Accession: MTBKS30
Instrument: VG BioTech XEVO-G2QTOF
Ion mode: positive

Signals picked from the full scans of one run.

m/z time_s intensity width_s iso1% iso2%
97.966 5 2.2e1 2 - -
97.969 8 7.0e1 2 - -
122.924 51 1.3e3 2 - -
382.080 57 3.7e2 3 - -
383.089 58 1.9e2 3 - -
116.018 65 4.7e1 4 - -
162.020 68 1.2e2 3 - -
308.086 68 1.4e2 3 - -
179.049 69 1.9e2 1 - -
130.048 72 5.4e1 3 - -
130.122 74 8.5e1 5 - -
68.998 75 1.6e2 4 - -
162.021 83 3.5e2 5 - -
84.045 83 1.3e2 7 - -
308.092 83 7.1e2 7 - -
233.059 83 2.9e2 5 - -
84.041 83 8.9e1 5 - -
130.049 84 1.4e2 3 - -
179.049 84 6.4e2 5 - -
76.022 84 1.7e2 2 - -
142.027 85 1.2e2 4 - -
144.006 85 4.3e1 6 - -
87.008 88 4.1e1 8 - -
68.997 89 2.2e2 5 - -
129.020 89 3.4e1 5 - -
87.005 91 6.9e1 7 - -
111.007 92 1.4e2 7 - -
86.095 113 3.0e2 4 - -
132.101 114 8.9e1 2 - -
325.134 117 1.4e2 2 - -
163.085 118 1.4e2 2 - -
145.075 118 1.2e2 3 - -
325.144 118 1.2e2 3 - -
326.135 119 3.8e1 1 - -
151.077 124 7.4e1 1 - -
163.038 131 2.5e2 6 - -
120.080 137 1.4e3 3 10 -
103.054 137 1.9e2 1 - -
93.073 137 3.0e1 2 - -
149.061 137 7.6e1 1 - -
121.082 138 1.3e2 3 - -
104.055 138 4.4e1 1 - -
184.097 145 1.3e2 2 - -
72.079 147 5.4e1 2 - -
89.106 147 3.6e1 2 - -
163.038 147 3.8e2 1 - -
160.037 152 8.7e1 3 - -
164.042 159 1.5e2 1 - -
517.142 160 1.2e2 1 - -
163.038 160 1.4e3 2 - -
709.194 160 3.7e2 4 - -
355.105 160 2.8e2 2 - -
500.119 165 6.4e1 2 - -
710.216 165 6.3e1 2 - -
517.138 165 2.0e2 1 31 -
709.178 165 1.2e2 2 - -
157.051 165 7.1e1 2 - -
710.193 166 6.5e1 1 - -
273.063 166 1.7e2 2 - -
709.205 166 1.3e2 2 - -
709.182 171 2.0e2 5 - -
499.125 171 2.0e2 3 34 -
691.187 171 2.5e2 2 - -
691.205 171 1.3e2 4 - -
157.052 171 9.5e1 2 - -
298.081 171 6.0e1 3 - -
163.040 172 7.6e2 3 - -
517.136 172 1.8e2 2 - -
448.125 172 1.1e2 2 - -
355.108 172 8.9e1 3 - -
297.086 172 6.1e1 2 - -
323.057 172 3.5e1 3 - -
325.073 173 1.1e2 4 - -
447.114 173 6.1e2 4 - -
499.110 173 7.2e1 3 - -
325.066 173 6.0e1 3 - -
111.045 173 4.2e1 5 - -
692.207 174 9.8e1 4 - -
325.080 174 1.1e2 2 - -
175.056 174 2.2e1 4 - -
303.051 176 1.5e3 3 - -
465.103 176 6.9e2 3 - -
627.165 178 2.4e2 3 - -
90.040 183 4.3e1 3 - -
89.038 184 7.2e2 5 8 -
163.038 184 4.6e3 4 9 -
135.044 184 1.5e3 4 6 -
117.033 184 1.3e3 4 - -
107.048 184 2.6e2 4 - -
145.027 186 2.1e3 5 9 -
164.040 187 3.7e2 5 - -
77.040 187 5.6e1 5 - -
118.035 187 1.2e2 6 - -
79.055 188 9.5e1 6 - -
77.036 189 8.2e1 2 - -
79.050 189 4.1e1 3 - -
147.042 189 8.3e1 4 - -
145.023 189 1.9e2 2 - -
135.037 192 6.7e1 4 - -
145.024 192 9.8e1 4 - -
135.044 195 9.4e1 2 - -
163.036 198 9.5e1 3 - -
163.038 204 1.4e3 4 - -
117.033 204 3.5e2 2 - -
89.038 204 2.5e2 4 - -
145.028 204 5.6e2 4 - -
135.040 204 2.3e2 4 - -
135.045 205 3.0e2 4 - -
146.032 206 6.8e1 2 - -
146.026 206 6.4e1 3 - -
86.096 212 1.3e3 2 - -
236.184 213 3.0e2 1 - -
237.183 213 5.2e1 2 - -
852.300 218 9.5e1 2 - -
804.195 218 6.2e1 2 - -
932.241 219 5.8e2 3 54 -
803.219 219 1.2e2 3 - -
933.231 220 1.7e2 4 - -
934.274 220 9.2e1 3 - -
935.224 220 6.1e1 3 - -
934.256 221 1.4e2 3 - -
803.205 221 5.1e1 2 - -
932.251 221 3.6e2 1 - -
788.227 223 7.8e1 2 - -
788.187 223 5.9e1 2 78 -
917.270 224 2.9e2 2 - -
918.259 224 4.7e2 3 35 -
179.048 224 1.2e2 1 - -
493.189 224 6.8e1 1 - -
789.223 224 6.0e1 3 - -
916.248 224 1.4e3 2 49 -
623.129 224 7.9e1 2 - -
917.209 225 1.2e2 1 - -
819.280 225 1.2e2 3 - -
494.192 225 6.6e1 2 - -
666.161 225 8.1e1 1 - -
179.044 225 9.4e1 1 - -
689.243 226 1.4e2 2 - -
91.053 227 6.3e1 3 - -
124.111 227 5.7e2 4 - -
93.069 227 1.6e2 3 - -
224.164 227 1.6e3 4 - -
225.164 227 3.2e2 3 - -
303.049 235 2.2e3 4 - -
465.093 235 2.2e2 4 - -
305.057 235 8.3e1 1 - -
287.050 240 3.6e2 2 - -
109.027 244 4.8e1 1 - -
137.023 244 9.9e1 3 - -
153.018 245 3.6e2 6 - -
257.045 245 1.5e2 3 - -
153.015 245 2.0e2 4 - -
137.027 245 1.5e2 3 - -
165.024 245 6.9e1 4 - -
287.055 247 1.6e4 3 - -
449.109 247 3.9e3 3 - -
289.061 247 4.8e2 2 - -
135.043 247 8.3e1 2 - -
451.103 248 2.1e2 2 - -
451.121 249 8.1e1 3 - -
286.049 250 9.6e1 2 - -
450.106 252 1.9e2 1 - -
449.115 253 1.3e2 3 - -
511.206 259 5.0e1 3 - -
271.059 269 1.7e3 3 - -
463.116 275 2.1e2 1 - -
301.069 275 6.9e2 2 - -
463.135 275 1.0e2 2 - -
465.136 276 2.0e1 2 - -
301.062 277 2.4e2 2 - -
632.221 279 3.9e2 2 - -
122.026 279 4.3e1 3 - -
633.213 280 1.5e2 2 - -
820.283 284 4.8e1 1 - -
122.024 286 1.2e2 2 - -
122.029 286 1.6e2 1 - -
649.205 287 1.9e2 2 - -
527.191 287 1.4e2 2 - -
509.169 287 1.3e2 2 - -
650.219 287 1.3e2 2 - -
648.211 287 1.2e3 4 - -
509.181 287 2.0e2 2 - -
463.175 287 4.1e1 2 - -
648.208 292 2.0e2 2 - -
648.225 293 1.1e2 2 - -
527.187 293 5.3e1 2 - -
649.212 293 9.4e1 2 - -
649.201 294 5.9e1 3 - -
511.184 308 5.6e1 5 - -
122.026 308 8.3e1 2 - -
173.099 312 3.6e1 3 - -
476.177 319 5.4e1 6 - -
465.200 319 1.5e2 5 - -
159.074 319 4.7e1 4 - -
493.178 320 3.9e2 5 - -
431.184 320 4.7e1 4 - -
591.153 320 5.0e2 5 48 -
511.196 320 8.4e1 4 - -
493.190 322 2.5e2 2 - -
591.140 322 8.6e1 2 - -
510.189 331 8.1e1 3 - -
510.171 332 6.5e1 3 - -
527.190 332 1.1e3 4 - -
528.199 332 3.4e2 3 - -
481.190 333 1.9e2 4 - -
481.181 333 1.6e2 4 - -
473.166 333 2.1e1 4 - -
509.179 333 3.4e2 4 37 -
482.188 336 2.4e1 4 - -
509.184 343 7.2e1 2 - -
598.186 347 1.0e2 1 - -
597.206 347 1.9e2 3 - -
597.198 348 3.6e2 2 - -
453.223 348 7.2e1 1 - -
454.236 349 6.3e1 1 - -
597.221 349 1.1e2 1 - -
597.193 349 3.5e2 1 - -
609.180 351 2.8e2 6 - -
609.161 352 5.4e2 5 - -
493.180 352 2.2e2 7 - -
493.195 352 1.8e2 5 - -
483.203 354 1.1e3 7 - -
465.198 354 1.0e2 6 - -
475.168 354 5.5e1 6 - -
610.167 355 1.6e2 7 - -
511.198 355 1.1e2 6 - -
610.150 355 7.7e1 5 - -
484.206 356 3.2e2 3 - -
493.180 397 1.1e2 2 - -
511.199 462 3.1e2 2 - -
493.208 463 4.7e1 1 - -
493.189 464 3.0e2 2 18 -
511.195 464 3.9e2 2 45 -
109.102 655 7.5e1 2 - -
534.262 671 1.1e2 2 - -
593.276 672 2.4e3 2 41 -
226.181 679 7.9e1 7 - -
610.280 687 2.6e1 2 - -
547.264 687 1.5e2 3 - -
606.313 687 3.5e1 3 - -
785.463 696 8.6e2 3 47 -
124.111 706 8.8e1 4 - -
816.504 711 1.0e2 2 - -
814.486 712 3.3e2 3 - -
338.339 714 8.1e2 3 - -
124.107 722 7.2e1 7 - -
224.166 729 1.9e2 6 - -
226.179 730 7.8e1 7 - -
124.114 732 1.1e2 5 - -
124.110 735 8.5e1 3 - -
124.109 744 1.4e2 7 - -
224.157 745 1.2e2 2 - -
124.111 750 1.3e2 16 - -
224.163 757 2.8e2 12 - -
112.019 767 1.5e2 5 - -
97.969 819 4.0e1 3 - -
97.970 825 4.4e1 5 - -
97.967 834 4.7e1 4 - -
97.967 843 5.6e1 4 - -
